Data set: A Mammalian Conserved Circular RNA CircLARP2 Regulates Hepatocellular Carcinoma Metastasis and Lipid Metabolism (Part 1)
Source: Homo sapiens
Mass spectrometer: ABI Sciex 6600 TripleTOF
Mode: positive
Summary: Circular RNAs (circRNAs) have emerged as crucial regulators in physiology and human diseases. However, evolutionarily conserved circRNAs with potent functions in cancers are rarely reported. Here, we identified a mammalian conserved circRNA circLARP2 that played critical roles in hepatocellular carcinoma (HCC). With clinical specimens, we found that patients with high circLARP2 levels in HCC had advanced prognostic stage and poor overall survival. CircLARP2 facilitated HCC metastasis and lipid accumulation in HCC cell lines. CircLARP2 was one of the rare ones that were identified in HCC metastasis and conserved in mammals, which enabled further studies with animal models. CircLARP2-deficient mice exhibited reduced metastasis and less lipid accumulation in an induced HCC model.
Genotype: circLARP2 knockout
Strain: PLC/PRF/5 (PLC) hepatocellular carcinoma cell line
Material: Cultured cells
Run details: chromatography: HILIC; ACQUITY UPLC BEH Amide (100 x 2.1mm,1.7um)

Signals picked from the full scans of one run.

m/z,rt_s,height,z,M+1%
1524.1310,565,5.8e6,-,-
217.9888,565,5.1e6,-,-
536.1643,565,6.5e6,-,-
1564.1261,566,7.5e6,1,93
653.5491,566,1.7e7,1,31
1525.1353,566,6.3e6,-,-
492.4761,567,1.4e7,1,37
1496.0668,567,1.3e7,1,87
641.5486,567,4.9e6,-,-
226.1194,567,3.4e6,-,-
866.6238,568,6.4e6,-,-
706.5666,568,4.0e6,-,-
1522.0842,569,2.3e7,1,58
704.5554,569,2.3e7,1,41
1590.1425,569,8.0e6,-,-
766.5943,570,1.2e7,-,-
1494.1262,570,8.8e6,-,-
820.5821,571,1.6e7,-,-
1550.1079,571,6.1e6,-,-
339.2883,571,2.8e6,-,-
792.5422,572,2.2e7,-,-
1480.0717,572,1.1e7,1,75
581.4914,572,7.9e6,1,52
364.2598,572,4.4e6,-,-
1616.1602,572,4.2e6,-,-
217.9867,573,4.7e6,-,-
359.2568,574,2.9e6,-,-
714.5410,574,1.5e7,-,-
1592.1580,574,1.1e7,1,66
754.5721,574,1.0e7,-,-
1569.1553,574,9.3e6,-,-
1454.0568,574,6.1e6,1,102
793.5466,574,5.9e6,-,-
812.5435,575,1.4e7,-,-
778.5727,575,7.3e6,-,-
889.5791,575,4.7e6,-,-
715.5447,575,7.0e6,-,-
664.4892,575,6.1e6,-,-
1598.1443,575,5.7e6,1,101
518.4920,576,2.3e7,1,46
1452.0965,577,1.1e7,1,103
536.5028,577,5.6e6,-,-
262.2522,577,5.0e6,-,-
599.5021,577,4.0e6,-,-
780.5878,578,1.2e7,1,41
718.5917,578,7.9e6,-,-
813.5472,578,6.9e6,-,-
1495.1471,578,6.3e6,1,107
301.8279,578,6.0e6,-,-
728.5566,578,5.8e6,-,-
840.6075,578,5.6e6,-,-
1510.1139,578,5.2e6,1,134
907.6064,578,4.2e6,-,-
1478.1125,578,2.6e7,1,81
541.5369,578,2.1e7,-,-
858.5984,578,7.7e6,1,54
1437.1319,578,7.4e6,1,108
1580.1374,578,6.4e6,1,135
1520.1413,579,6.6e6,-,-
737.5865,579,6.4e6,-,-
1538.1168,579,5.2e6,-,-
503.5001,579,3.6e6,-,-
780.5488,580,2.3e7,1,51
615.5332,580,2.2e7,1,39
727.5699,580,6.1e6,-,-
740.5566,581,2.3e7,1,46
264.2678,581,2.0e7,-,-
1448.0675,581,8.8e6,-,-
1489.1648,581,8.7e6,-,-
502.4970,581,6.9e6,-,-
1521.1625,581,5.2e6,-,-
538.5178,581,5.1e6,-,-
542.5402,581,5.0e6,-,-
864.6373,582,6.5e6,1,79
736.5840,583,1.1e7,-,-
551.4927,583,7.2e6,-,-
806.6036,583,3.5e6,-,-
1528.1260,583,3.2e6,-,-
1600.1643,584,1.2e7,1,143
282.2783,584,3.7e6,-,-
217.9872,584,3.4e6,-,-
880.5886,584,9.0e6,1,60
1532.1469,584,6.5e6,-,-
863.5618,584,6.1e6,1,62
718.5640,584,5.6e6,-,-
806.5654,585,1.9e7,1,54
1530.1459,585,1.2e7,-,-
710.5094,585,5.0e6,-,-
313.2728,585,3.6e6,-,-
846.5981,586,2.4e7,1,56
730.5708,586,1.3e7,-,-
762.6015,586,1.2e7,1,52
1498.0830,586,9.3e6,1,86
702.5415,586,9.1e6,1,41
842.6242,586,5.3e6,-,-
779.5761,586,4.3e6,-,-
1448.1036,586,2.6e7,1,76
1430.0239,586,8.9e6,-,-
1480.0335,586,7.0e6,1,93
1553.1554,586,5.4e6,-,-
641.5482,586,5.0e6,-,-
712.5222,586,4.4e6,-,-
693.5511,588,2.2e7,1,17
1524.1183,588,1.3e7,1,111
1532.1001,588,4.9e6,-,-
843.6282,588,4.4e6,-,-
1482.1302,589,1.7e7,1,100
1456.0368,589,7.2e6,1,107
217.9839,589,4.0e6,-,-
1550.1481,589,2.6e7,1,88
1584.1670,589,1.4e7,1,93
1410.0851,589,1.0e7,1,83
1422.0844,589,8.8e6,1,80
1380.0772,589,8.5e6,1,87
814.5696,589,8.2e6,1,69
731.5755,589,7.4e6,-,-
837.6088,589,6.5e6,-,-
1452.0982,589,4.6e6,-,-
802.5731,589,4.4e6,-,-
1579.1739,589,4.2e6,-,-
906.6041,590,1.2e7,1,54
1432.0336,590,5.2e6,1,134
653.5490,591,1.2e7,1,55
591.5329,591,6.4e6,1,43
339.2885,591,6.1e6,-,-
704.5787,591,5.6e6,-,-
756.5876,591,5.2e6,-,-
1559.1218,591,5.0e6,-,-
1604.1862,591,4.8e6,-,-
1527.1266,591,4.3e6,1,78
728.5568,591,3.8e6,-,-
1507.1429,591,2.8e6,-,-
889.5771,592,1.3e7,1,41
1478.1162,592,1.2e7,-,-
1610.1824,592,7.0e6,1,105
778.5362,592,6.6e6,-,-
738.5030,592,5.1e6,-,-
1440.0973,592,3.7e6,-,-
1483.0421,592,8.7e6,-,-
840.5861,592,3.9e6,-,-
1222.8464,593,1.2e7,1,74
1602.1798,593,1.2e7,1,98
1508.1380,593,9.1e6,1,112
1532.0592,593,9.0e6,1,91
1436.1016,593,8.8e6,1,108
1466.1106,593,8.1e6,1,72
1565.1693,595,8.9e6,-,-
738.5377,595,5.9e6,-,-
1500.1331,595,2.2e7,1,82
1514.1370,595,1.4e7,-,-
651.5329,595,1.1e7,-,-
1477.1347,595,9.5e6,-,-
1432.1083,595,8.3e6,1,84
1534.1507,595,8.3e6,1,88
736.5256,595,6.1e6,-,-
1554.1481,595,5.8e6,1,58
794.5578,595,5.3e6,-,-
1504.1301,596,1.8e7,1,94
1482.1202,596,1.3e7,-,-
1408.1051,596,1.0e7,1,79
618.5528,596,2.0e6,-,-
1484.1371,597,1.1e7,-,-
1512.1333,598,2.9e7,1,117
1458.1206,598,1.0e7,1,80
1534.1204,598,9.2e6,-,-
731.5751,598,4.3e6,-,-
1438.1185,598,2.9e7,1,90
704.5553,598,1.4e7,-,-
1559.1573,598,8.8e6,-,-
762.5414,598,7.9e6,1,53
641.5484,598,7.7e6,-,-
365.2638,598,6.6e6,-,-
1514.0597,598,6.5e6,1,149
778.5938,598,6.1e6,-,-
781.5904,598,4.8e6,-,-
1581.1644,598,3.6e6,-,-
714.5397,598,3.1e6,-,-
1538.1502,600,2.8e7,1,83
301.8300,600,1.6e7,-,-
1508.1274,600,7.6e6,-,-
1441.0759,600,7.3e6,-,-
864.5718,600,4.5e6,-,-
438.2971,600,4.2e6,-,-
364.2600,601,2.9e7,-,-
508.2814,601,1.6e7,1,47
266.2836,601,1.3e7,-,-
1541.1102,601,9.1e6,1,73
1464.0408,601,8.5e6,1,91
1507.0942,601,5.7e6,-,-
1518.1477,601,2.4e7,1,83
1558.1456,601,7.9e6,-,-
1490.0560,601,7.3e6,1,84
354.2785,601,5.6e6,-,-
1520.0969,602,1.8e7,1,128
813.6079,602,1.3e7,-,-
770.5078,602,1.1e7,1,44
1559.1289,602,5.4e6,1,95
839.5615,602,3.7e6,-,-
637.5168,602,2.9e6,-,-
1522.0545,603,1.6e7,1,105
